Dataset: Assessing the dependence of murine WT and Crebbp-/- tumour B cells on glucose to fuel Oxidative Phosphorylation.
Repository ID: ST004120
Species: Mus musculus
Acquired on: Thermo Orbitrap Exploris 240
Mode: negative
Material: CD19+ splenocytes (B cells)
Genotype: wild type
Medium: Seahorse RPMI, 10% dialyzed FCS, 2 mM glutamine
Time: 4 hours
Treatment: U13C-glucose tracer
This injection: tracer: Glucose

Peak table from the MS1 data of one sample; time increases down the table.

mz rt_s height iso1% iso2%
380.905 304 3.2e4 - -
491.991 305 8.4e4 - -
320.896 305 3.4e4 - -
228.018 306 3.5e4 - -
83.025 306 2.0e5 - -
109.041 306 1.7e5 - -
91.030 306 1.2e5 - -
603.119 306 6.3e4 - -
82.041 306 5.7e4 - -
105.046 306 5.0e4 - -
123.056 306 4.5e4 - -
165.058 307 9.8e4 - -
137.036 309 5.7e4 - -
106.041 311 3.7e5 - -
414.876 311 3.6e4 - -
410.042 312 1.2e5 - -
414.170 312 4.4e4 - -
162.031 312 3.8e4 - -
470.009 313 1.7e5 - -
222.098 315 4.4e4 - -
73.030 316 5.0e5 4 -
223.109 317 3.3e4 - -
165.058 318 1.1e5 21 -
208.043 318 3.1e4 - -
73.030 321 4.9e5 - -
280.903 321 4.1e4 - -
396.865 321 3.2e4 - -
207.050 322 3.7e4 - -
633.260 323 5.4e4 - -
166.057 325 1.1e5 - -
166.060 325 5.6e4 - -
209.091 325 5.1e4 - -
345.060 325 3.3e4 - -
173.057 327 7.5e4 - -
328.983 327 3.1e4 - -
106.041 329 3.1e5 - -
92.025 329 5.5e4 - -
82.041 329 3.4e4 - -
165.058 330 1.1e5 - -
207.066 331 4.1e4 - -
